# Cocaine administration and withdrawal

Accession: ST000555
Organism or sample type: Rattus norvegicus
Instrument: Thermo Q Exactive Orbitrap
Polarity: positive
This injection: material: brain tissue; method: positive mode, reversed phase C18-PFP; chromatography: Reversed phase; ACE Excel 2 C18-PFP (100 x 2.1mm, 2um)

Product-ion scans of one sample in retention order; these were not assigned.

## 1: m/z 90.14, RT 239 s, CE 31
57.06 0.073
60.45 0.050
61.10 0.067
61.91 0.831
72.09 1.000
73.24 0.042
90.09 0.057

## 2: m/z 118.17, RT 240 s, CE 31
72.10 1.000

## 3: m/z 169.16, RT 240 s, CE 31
107.10 0.034
123.22 0.069
136.99 0.274
141.18 0.164
150.12 0.827
151.12 1.000
152.07 0.032

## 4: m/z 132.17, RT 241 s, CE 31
86.11 1.000

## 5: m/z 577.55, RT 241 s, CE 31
177.07 0.091
207.60 0.070
221.07 0.178
229.56 0.151
243.09 0.073
251.56 0.234
264.96 0.070
273.64 0.239
295.55 0.224
317.49 0.088
339.65 0.083
353.05 0.060
515.91 0.111
524.83 0.238
546.70 0.196
547.33 0.074
559.63 0.141
560.38 1.000

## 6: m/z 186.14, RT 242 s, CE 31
88.15 0.084
110.09 0.711
111.13 0.094
123.24 0.161
126.13 0.094
139.09 0.143
140.08 0.134
141.07 0.123
143.10 0.079
149.15 0.117
151.14 0.107
153.06 0.131
154.03 0.121
157.16 0.148
167.05 1.000
168.08 0.379
169.00 0.793
170.03 0.076

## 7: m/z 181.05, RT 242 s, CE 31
133.15 0.592
134.15 1.000
135.09 0.211
148.98 0.336
162.07 0.043
163.10 0.086

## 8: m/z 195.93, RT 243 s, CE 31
134.11 0.107
135.16 0.102
150.11 0.031
151.12 0.109
163.31 0.173
164.00 1.000
177.12 0.068
178.08 0.052

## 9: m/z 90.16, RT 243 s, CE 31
57.18 0.038
58.24 0.039
61.07 0.159
62.02 0.707
72.02 1.000
73.20 0.038
90.06 0.044

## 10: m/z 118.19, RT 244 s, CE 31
72.16 1.000

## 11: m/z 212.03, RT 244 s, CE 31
119.19 0.041
149.08 0.112
151.14 0.087
160.04 0.040
165.25 0.047
166.16 0.039
167.05 0.041
169.08 0.034
178.98 0.069
180.04 0.037
183.10 0.040
184.21 0.032
193.06 0.282
194.31 0.187
195.10 1.000

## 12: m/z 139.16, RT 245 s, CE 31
69.08 1.000
83.12 0.107
95.10 0.070
97.18 0.042
107.02 0.042
121.11 0.428
139.18 0.053

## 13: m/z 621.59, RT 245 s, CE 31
199.19 0.114
221.16 0.287
229.57 0.286
251.41 0.302
265.24 0.166
273.53 0.247
295.43 0.172
317.64 0.127
339.52 0.110
353.01 0.113
471.50 0.096
515.46 0.100
537.58 0.099
559.49 0.132
568.69 0.275
590.91 0.310
604.11 1.000
604.74 0.321

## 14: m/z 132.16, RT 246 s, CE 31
86.26 1.000

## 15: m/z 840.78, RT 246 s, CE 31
489.56 0.077
538.03 1.000
579.13 0.161
624.33 0.137
628.09 0.281
637.05 0.985
689.24 0.055
690.26 0.106
693.57 0.286
707.17 0.514
708.12 0.090
723.36 0.130
739.33 0.072
753.35 0.126
763.05 0.089
823.03 0.057
828.56 0.288
829.24 0.186

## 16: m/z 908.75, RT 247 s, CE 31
537.85 0.168
538.53 0.093
579.15 0.055
624.39 0.033
637.04 0.262
689.48 0.031
693.55 0.113
707.25 0.185
721.27 0.035
723.27 0.039
738.55 0.350
739.44 0.058
795.05 0.290
815.26 0.032
825.91 0.042
834.76 0.715
840.00 0.066
840.68 1.000

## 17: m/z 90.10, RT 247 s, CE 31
57.07 0.038
61.10 0.154
61.96 0.787
71.54 0.089
72.15 1.000
90.01 0.031

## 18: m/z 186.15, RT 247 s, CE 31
110.11 0.574
123.13 0.281
126.21 0.079
139.15 0.150
140.10 0.104
141.01 0.057
143.14 0.073
149.14 0.100
151.05 0.117
153.02 0.103
154.06 0.101
155.12 0.135
157.15 0.194
158.10 0.084
167.08 0.875
168.24 0.430
169.04 1.000
170.13 0.088

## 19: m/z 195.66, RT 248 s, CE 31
89.15 0.031
133.16 0.046
134.14 0.849
135.11 0.489
136.15 0.073
137.10 0.055
149.11 0.072
150.08 0.061
151.08 0.141
153.19 0.049
154.17 0.054
159.06 0.042
163.20 0.371
164.06 1.000
167.17 0.051
177.08 0.295
178.06 0.167
179.11 0.053

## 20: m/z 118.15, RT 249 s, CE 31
72.14 1.000

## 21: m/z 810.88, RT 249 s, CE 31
486.02 0.038
494.96 0.151
586.93 0.038
594.43 0.073
634.63 0.040
643.45 0.069
675.35 0.040
681.19 0.062
730.68 0.042
739.58 0.065
745.62 1.000
779.10 0.047
794.80 0.033
795.48 0.135
797.67 0.052

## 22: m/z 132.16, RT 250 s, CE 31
86.14 1.000

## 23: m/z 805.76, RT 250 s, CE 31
577.80 0.095
631.19 0.129
634.24 0.048
707.22 0.058
719.59 0.053
720.79 0.050
721.63 0.048
724.45 0.145
730.45 0.049
744.18 0.087
745.10 0.120
745.70 0.051
756.28 0.127
762.12 1.000
763.19 0.057
771.54 0.051
783.65 0.061
786.31 0.050

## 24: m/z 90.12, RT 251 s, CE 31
58.14 0.056
61.58 0.741
62.21 0.316
72.12 1.000
73.07 0.090

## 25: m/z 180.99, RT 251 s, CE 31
132.11 0.031
133.17 0.646
134.15 1.000
135.18 0.209
149.04 0.281
162.04 0.052
163.10 0.093

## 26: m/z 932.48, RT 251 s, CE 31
538.05 0.215
579.26 0.037
637.09 0.439
660.45 0.054
707.19 0.204
708.30 0.055
738.42 0.431
739.10 0.081
759.38 0.040
794.98 0.122
858.73 0.393
864.57 1.000
865.75 0.033

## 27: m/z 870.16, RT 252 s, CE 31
523.46 0.136
582.30 0.157
740.12 0.315
762.43 0.112
766.86 1.000
787.16 0.124
791.59 0.279
816.57 0.154
817.47 0.170
818.28 0.117
831.46 0.200
836.72 0.181
842.16 0.305
851.74 0.118
854.87 0.152
855.79 0.128
857.38 0.115
858.75 0.170

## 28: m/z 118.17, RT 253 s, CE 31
72.10 1.000

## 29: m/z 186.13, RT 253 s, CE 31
86.15 0.124
109.32 0.083
110.11 0.657
112.11 0.084
123.20 0.227
139.13 0.143
140.17 0.106
149.15 0.134
150.28 0.076
151.19 0.121
153.07 0.157
154.03 0.108
157.15 0.190
158.16 0.085
167.08 0.967
168.28 0.572
169.06 1.000
170.03 0.117

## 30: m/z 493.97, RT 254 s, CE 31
482.29 1.000

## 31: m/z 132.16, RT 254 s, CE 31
86.20 1.000

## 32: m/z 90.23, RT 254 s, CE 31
58.09 0.039
60.78 0.088
61.95 0.934
72.13 1.000
90.17 0.067

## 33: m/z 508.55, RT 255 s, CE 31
295.68 0.030
305.84 0.039
320.55 0.032
335.13 0.036
349.77 0.033
497.01 1.000

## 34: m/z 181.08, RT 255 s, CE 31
95.16 0.080
107.10 0.125
121.10 0.073
123.08 0.062
133.06 0.629
134.13 1.000
135.11 0.738
139.16 0.083
145.16 0.126
148.97 0.323
153.17 0.044
162.14 0.066
163.13 0.610

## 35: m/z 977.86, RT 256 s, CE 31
807.36 0.244
808.45 0.240
894.58 0.307
908.62 0.292
916.87 0.256
919.11 0.392
926.42 0.393
932.62 1.000
934.22 0.301
939.34 0.259
950.65 0.298
956.41 0.242
957.47 0.516
958.39 0.277
960.32 0.342
962.97 0.245
965.73 0.250
966.54 0.299

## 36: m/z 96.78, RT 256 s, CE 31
55.14 0.259
67.20 0.131
69.10 0.848
79.03 1.000

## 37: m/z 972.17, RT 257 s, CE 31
834.95 0.347
880.20 0.199
882.84 0.127
889.92 0.518
890.70 0.924
891.53 0.203
896.69 0.164
916.50 0.139
921.21 0.230
926.17 0.127
927.22 0.974
927.98 1.000
934.61 0.173
940.06 0.142
950.83 0.175
953.91 0.191
957.31 0.163
958.62 0.238

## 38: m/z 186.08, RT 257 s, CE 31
110.07 0.761
111.11 0.076
123.11 0.219
126.11 0.124
139.12 0.143
140.10 0.137
141.00 0.103
143.12 0.091
149.07 0.101
151.19 0.139
153.09 0.186
154.02 0.104
156.99 0.226
158.09 0.059
167.06 1.000
168.22 0.685
169.06 0.843
170.11 0.112

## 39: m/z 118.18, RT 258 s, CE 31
72.09 1.000

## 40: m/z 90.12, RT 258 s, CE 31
58.21 0.040
60.11 0.048
61.24 0.250
62.06 0.716
72.05 1.000
73.19 0.082
90.10 0.059

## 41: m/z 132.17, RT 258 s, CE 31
86.12 1.000

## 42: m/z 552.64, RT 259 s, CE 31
221.12 0.069
229.55 0.046
251.72 0.049
273.62 0.078
276.58 0.033
291.15 0.049
295.52 0.035
305.79 0.055
320.45 0.061
335.10 0.084
349.77 0.058
364.45 0.048
511.82 0.041
517.37 0.047
526.24 0.033
531.97 0.078
541.03 1.000

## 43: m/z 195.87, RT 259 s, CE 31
135.19 0.033
149.08 0.036
151.09 0.079
154.15 0.037
163.21 0.147
164.03 1.000
167.06 0.039
177.06 0.123
178.08 0.117
179.12 0.038

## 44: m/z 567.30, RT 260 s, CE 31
221.05 0.067
229.58 0.074
251.70 0.098
265.05 0.042
273.59 0.094
291.10 0.059
295.48 0.069
305.85 0.070
317.51 0.048
320.65 0.085
335.18 0.077
349.73 0.067
364.30 0.051
526.30 0.044
532.20 0.062
540.97 0.049
546.79 0.070
555.72 1.000

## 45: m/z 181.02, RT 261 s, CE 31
132.25 0.041
133.15 0.660
134.12 1.000
135.10 0.255
148.98 0.365
162.01 0.051
163.07 0.124

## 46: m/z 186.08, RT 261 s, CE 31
110.04 0.667
111.07 0.086
123.11 0.227
125.11 0.055
126.11 0.136
139.11 0.154
140.16 0.104
141.12 0.086
143.07 0.063
149.19 0.076
151.08 0.134
153.01 0.118
154.06 0.098
157.15 0.216
167.07 0.898
168.31 0.603
169.05 1.000
170.06 0.112

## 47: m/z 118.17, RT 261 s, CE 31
72.10 1.000

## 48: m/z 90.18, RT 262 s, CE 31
57.40 0.031
60.68 0.111
61.29 0.094
62.03 0.769
72.09 1.000
73.13 0.038
90.16 0.110

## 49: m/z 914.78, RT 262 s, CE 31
507.25 0.333
798.85 0.639
826.58 0.336
833.12 0.256
845.71 0.256
864.54 0.247
869.64 0.401
870.43 1.000
871.27 0.290
878.23 0.224
889.19 0.183
892.14 0.385
894.33 0.346
895.50 0.289
896.49 0.342
897.65 0.197
898.83 0.423
900.88 0.445

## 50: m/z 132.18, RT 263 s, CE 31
86.15 1.000

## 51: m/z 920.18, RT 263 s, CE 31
800.71 0.235
838.97 0.243
852.13 0.291
861.82 0.404
865.46 0.221
867.11 0.200
867.79 0.194
873.24 0.232
874.75 1.000
875.65 0.535
876.60 0.357
877.77 0.216
878.61 0.728
887.49 0.367
890.83 0.193
903.49 0.379
908.22 0.255
910.62 0.395

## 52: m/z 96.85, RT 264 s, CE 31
55.08 1.000
66.97 0.089
68.18 0.099
69.14 0.863
79.17 0.816

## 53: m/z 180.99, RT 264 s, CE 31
132.12 0.036
133.17 0.616
134.17 1.000
135.12 0.224
148.96 0.385
162.07 0.049
163.11 0.148

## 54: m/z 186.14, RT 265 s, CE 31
110.10 0.673
111.19 0.060
123.12 0.248
126.11 0.127
139.08 0.136
140.20 0.097
141.01 0.107
143.11 0.106
149.11 0.089
151.10 0.084
153.06 0.187
154.07 0.137
157.07 0.206
158.07 0.370
167.11 0.979
168.29 0.458
169.12 1.000
170.02 0.107

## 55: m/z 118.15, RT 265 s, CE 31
72.12 1.000

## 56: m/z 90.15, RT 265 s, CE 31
60.89 0.142
62.00 0.735
72.16 1.000

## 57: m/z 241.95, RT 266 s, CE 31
225.09 1.000

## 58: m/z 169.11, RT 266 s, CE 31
107.15 0.046
109.17 0.040
123.14 0.109
136.13 0.035
136.98 0.662
141.10 0.225
150.11 0.830
151.11 1.000

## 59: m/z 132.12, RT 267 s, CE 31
86.11 1.000

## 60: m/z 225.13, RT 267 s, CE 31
119.18 0.068
133.16 1.000
134.20 0.080
161.13 0.417
162.18 0.042
165.05 0.114
174.13 0.216
177.13 0.031
189.10 0.060
207.08 0.539
208.21 0.054
